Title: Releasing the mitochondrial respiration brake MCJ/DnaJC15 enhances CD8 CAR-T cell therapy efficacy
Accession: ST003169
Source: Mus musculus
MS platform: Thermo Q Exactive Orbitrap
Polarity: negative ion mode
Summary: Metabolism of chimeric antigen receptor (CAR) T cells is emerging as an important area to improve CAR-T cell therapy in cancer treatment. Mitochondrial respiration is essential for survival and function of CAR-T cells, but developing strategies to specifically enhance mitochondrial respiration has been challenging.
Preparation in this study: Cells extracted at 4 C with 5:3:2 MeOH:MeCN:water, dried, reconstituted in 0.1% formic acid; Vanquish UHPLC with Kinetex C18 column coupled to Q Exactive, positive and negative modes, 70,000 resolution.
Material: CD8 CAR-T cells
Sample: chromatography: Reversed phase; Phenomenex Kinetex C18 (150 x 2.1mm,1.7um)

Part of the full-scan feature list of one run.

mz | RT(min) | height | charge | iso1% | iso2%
121.030 | 1.09 | 1.6e5 | - | - | -
336.887 | 1.10 | 7.9e4 | - | - | -
92.025 | 1.11 | 6.0e4 | - | - | -
83.025 | 1.11 | 5.2e5 | - | - | -
176.936 | 1.11 | 2.8e5 | - | - | -
171.066 | 1.11 | 1.5e5 | - | - | -
131.071 | 1.11 | 1.1e5 | - | - | -
126.965 | 1.12 | 3.5e5 | - | - | -
138.056 | 1.12 | 6.7e4 | - | - | -
178.051 | 1.12 | 1.2e5 | - | - | -
78.919 | 1.13 | 2.8e5 | - | - | -
191.020 | 1.13 | 8.0e4 | - | - | -
177.968 | 1.14 | 3.5e5 | - | - | -
116.929 | 1.14 | 5.4e5 | - | - | -
368.112 | 1.14 | 7.3e4 | 1 | 15 | -
235.974 | 1.15 | 5.8e5 | - | - | -
127.040 | 1.15 | 2.2e5 | - | - | -
141.017 | 1.15 | 4.0e5 | - | - | -
88.988 | 1.15 | 1.2e5 | - | - | -
78.919 | 1.16 | 2.7e5 | - | - | -
379.097 | 1.16 | 1.4e5 | 1 | 21 | -
83.050 | 1.17 | 5.2e5 | 1 | 6 | -
126.965 | 1.17 | 3.3e5 | - | - | -
178.973 | 1.18 | 8.5e4 | - | - | -
75.009 | 1.20 | 2.4e5 | - | - | -
98.025 | 1.21 | 1.9e5 | - | - | -
228.064 | 1.22 | 5.8e4 | - | - | -
96.960 | 1.23 | 1.6e5 | - | - | -
78.959 | 1.24 | 4.7e5 | - | - | -
75.009 | 1.24 | 1.9e5 | - | - | -
98.025 | 1.25 | 1.8e5 | - | - | -
178.051 | 1.25 | 1.0e5 | - | - | -
173.082 | 1.26 | 3.0e5 | 1 | 9 | -
78.919 | 1.27 | 2.6e5 | - | - | -
78.959 | 1.27 | 4.3e5 | - | - | -
96.960 | 1.27 | 1.5e5 | - | - | -
162.893 | 1.28 | 5.8e4 | - | - | -
172.098 | 1.28 | 2.1e5 | 1 | 12 | -
98.025 | 1.29 | 2.1e5 | - | - | -
164.957 | 1.29 | 1.9e5 | - | - | -
232.059 | 1.29 | 8.7e4 | - | - | -
147.045 | 1.29 | 8.4e4 | - | - | -
83.025 | 1.29 | 5.3e5 | - | - | -
75.009 | 1.29 | 2.6e5 | - | - | -
68.014 | 1.29 | 2.3e5 | - | - | -
111.009 | 1.29 | 1.4e5 | - | - | -
103.004 | 1.29 | 1.3e5 | - | - | -
115.051 | 1.29 | 1.2e5 | - | - | -
86.025 | 1.29 | 1.1e5 | - | - | -
113.036 | 1.29 | 9.1e4 | - | - | -
426.022 | 1.29 | 7.2e4 | - | - | -
99.020 | 1.29 | 6.5e4 | - | - | -
72.009 | 1.29 | 6.2e4 | - | - | -
78.919 | 1.29 | 2.6e5 | - | - | -
171.066 | 1.29 | 1.5e5 | 1 | 12 | -
194.906 | 1.29 | 1.4e5 | - | - | -
98.025 | 1.31 | 2.0e5 | - | - | -
68.014 | 1.32 | 1.8e5 | - | - | -
131.071 | 1.33 | 6.6e4 | - | - | -
141.017 | 1.33 | 4.9e5 | - | - | -
78.959 | 1.33 | 3.7e5 | - | - | -
164.957 | 1.35 | 1.7e5 | - | - | -
126.965 | 1.36 | 3.3e5 | - | - | -
78.959 | 1.37 | 3.3e5 | - | - | -
141.017 | 1.38 | 5.2e5 | - | - | -
235.974 | 1.38 | 4.7e5 | - | - | -
164.957 | 1.38 | 1.7e5 | - | - | -
112.986 | 1.40 | 3.7e5 | - | - | -
83.025 | 1.40 | 4.5e5 | - | - | -
177.968 | 1.40 | 2.7e5 | - | - | -
75.009 | 1.40 | 2.1e5 | - | - | -
98.025 | 1.41 | 2.0e5 | - | - | -
78.959 | 1.42 | 2.9e5 | - | - | -
126.965 | 1.46 | 3.5e5 | - | - | -
115.040 | 1.47 | 1.1e5 | 1 | 8 | -
126.965 | 1.48 | 3.3e5 | - | - | -
83.025 | 1.49 | 4.1e5 | - | - | -
98.025 | 1.49 | 1.9e5 | - | - | -
68.014 | 1.50 | 1.8e5 | - | - | -
75.009 | 1.50 | 1.8e5 | - | - | -
83.025 | 1.52 | 4.0e5 | - | - | -
78.959 | 1.53 | 2.4e5 | - | - | -
307.112 | 1.54 | 4.8e5 | 1 | 17 | 4
126.965 | 1.54 | 3.4e5 | - | - | -
83.025 | 1.55 | 4.1e5 | - | - | -
112.986 | 1.56 | 3.6e5 | - | - | -
78.919 | 1.56 | 2.5e5 | - | - | -
84.991 | 1.56 | 1.2e5 | - | - | -
126.965 | 1.57 | 3.5e5 | - | - | -
235.974 | 1.58 | 4.2e5 | - | - | -
192.067 | 1.58 | 4.8e5 | 1 | 14 | -
112.986 | 1.58 | 3.6e5 | - | - | -
83.025 | 1.59 | 4.2e5 | - | - | -
177.968 | 1.59 | 2.2e5 | - | - | -
75.009 | 1.59 | 2.1e5 | - | - | -
68.014 | 1.59 | 1.8e5 | - | - | -
187.098 | 1.59 | 1.7e5 | - | - | -
74.025 | 1.59 | 1.6e5 | - | - | -
112.986 | 1.60 | 3.6e5 | - | - | -
187.098 | 1.61 | 4.1e5 | 1 | 9 | -
177.968 | 1.62 | 2.4e5 | - | - | -
505.989 | 1.62 | 5.7e4 | 1 | 15 | -
126.965 | 1.63 | 3.4e5 | - | - | -
102.957 | 1.65 | 5.6e4 | - | - | -
83.025 | 1.65 | 4.5e5 | - | - | -
103.004 | 1.65 | 1.2e5 | - | - | -
116.972 | 1.66 | 5.6e4 | - | - | -
126.965 | 1.67 | 3.5e5 | - | - | -
71.014 | 1.70 | 1.9e5 | - | - | -
112.986 | 1.70 | 4.6e5 | - | - | -
101.024 | 1.70 | 1.3e5 | - | - | -
68.014 | 1.71 | 1.8e5 | - | - | -
549.242 | 1.72 | 3.0e5 | 2 | 61 | -
213.077 | 1.72 | 1.4e5 | 1 | 11 | -
784.150 | 1.72 | 1.3e5 | - | - | -
391.571 | 1.72 | 6.4e4 | - | - | -
146.966 | 1.72 | 1.1e5 | - | - | -
338.101 | 1.73 | 2.5e5 | - | - | -
134.047 | 1.73 | 2.1e5 | - | - | -
245.103 | 1.73 | 1.7e5 | 1 | 12 | -
260.096 | 1.73 | 1.7e5 | - | - | -
182.046 | 1.73 | 8.0e4 | - | - | -
83.025 | 1.73 | 5.5e5 | - | - | -
127.040 | 1.73 | 4.2e5 | - | - | -
296.066 | 1.73 | 1.5e5 | - | - | -
106.041 | 1.73 | 1.3e5 | - | - | -
109.041 | 1.73 | 1.0e5 | - | - | -
306.094 | 1.73 | 8.2e4 | - | - | -
95.025 | 1.73 | 6.8e4 | - | - | -
204.124 | 1.74 | 3.2e5 | - | - | -
177.968 | 1.74 | 2.4e5 | - | - | -
83.050 | 1.74 | 7.6e4 | - | - | -
355.073 | 1.74 | 4.1e5 | - | - | -
188.972 | 1.74 | 1.7e5 | - | - | -
414.154 | 1.74 | 1.3e5 | - | - | -
195.030 | 1.74 | 7.7e4 | - | - | -
468.164 | 1.74 | 7.3e4 | - | - | -
267.088 | 1.74 | 5.4e4 | - | - | -
111.009 | 1.74 | 5.1e5 | - | - | -
229.108 | 1.74 | 4.1e5 | 1 | 14 | -
351.102 | 1.74 | 3.5e5 | - | - | -
229.135 | 1.74 | 1.8e5 | - | - | -
157.051 | 1.74 | 1.4e5 | - | - | -
373.084 | 1.74 | 1.1e5 | - | - | -
137.024 | 1.74 | 7.0e4 | - | - | -
199.061 | 1.74 | 5.7e4 | - | - | -
340.117 | 1.75 | 5.1e5 | - | - | -
171.066 | 1.75 | 2.9e5 | - | - | -
526.166 | 1.75 | 2.4e5 | - | - | -
217.003 | 1.75 | 2.0e5 | - | - | -
422.122 | 1.75 | 1.2e5 | - | - | -
271.070 | 1.75 | 1.1e5 | - | - | -
426.154 | 1.75 | 8.0e4 | - | - | -
241.084 | 1.75 | 7.5e4 | - | - | -
380.112 | 1.75 | 7.2e4 | - | - | -
254.101 | 1.75 | 5.5e4 | - | - | -
187.098 | 1.75 | 6.0e5 | 1 | 10 | -
247.119 | 1.75 | 2.6e5 | - | - | -
196.025 | 1.75 | 2.4e5 | - | - | -
179.035 | 1.75 | 1.9e5 | - | - | -
237.077 | 1.75 | 1.4e5 | - | - | -
315.109 | 1.75 | 8.6e4 | - | - | -
271.082 | 1.75 | 6.3e4 | - | - | -
281.103 | 1.75 | 6.3e4 | - | - | -
274.112 | 1.76 | 4.6e5 | - | - | -
175.098 | 1.76 | 2.4e5 | - | - | -
396.143 | 1.76 | 1.9e5 | - | - | -
277.129 | 1.76 | 1.7e5 | - | - | -
215.002 | 1.76 | 1.1e5 | - | - | -
285.098 | 1.76 | 1.1e5 | - | - | -
513.155 | 1.76 | 9.9e4 | - | - | -
451.220 | 1.76 | 8.5e4 | - | - | -
428.169 | 1.76 | 7.9e4 | - | - | -
389.145 | 1.76 | 6.1e4 | - | - | -
185.028 | 1.76 | 5.5e5 | - | - | -
145.087 | 1.76 | 4.8e5 | - | - | -
143.071 | 1.76 | 4.5e5 | - | - | -
273.128 | 1.76 | 1.5e5 | - | - | -
283.082 | 1.76 | 1.2e5 | - | - | -
508.122 | 1.76 | 9.5e4 | - | - | -
341.124 | 1.76 | 7.6e4 | - | - | -
174.956 | 1.76 | 6.2e4 | - | - | -
412.138 | 1.76 | 6.0e4 | - | - | -
219.124 | 1.77 | 2.7e5 | - | - | -
188.952 | 1.77 | 1.8e5 | - | - | -
436.138 | 1.77 | 1.0e5 | - | - | -
190.949 | 1.77 | 9.9e4 | - | - | -
255.114 | 1.77 | 6.3e4 | - | - | -
207.012 | 1.77 | 4.9e5 | - | - | -
217.108 | 1.77 | 4.8e5 | - | - | -
200.020 | 1.77 | 1.5e5 | - | - | -
394.127 | 1.77 | 1.5e5 | - | - | -
408.143 | 1.77 | 1.2e5 | - | - | -
267.091 | 1.77 | 9.3e4 | - | - | -
360.239 | 1.77 | 9.0e4 | - | - | -
460.176 | 1.77 | 8.6e4 | - | - | -
364.117 | 1.77 | 8.0e4 | - | - | -
355.140 | 1.77 | 7.9e4 | - | - | -
137.036 | 1.77 | 7.5e4 | - | - | -
452.169 | 1.77 | 6.3e4 | - | - | -
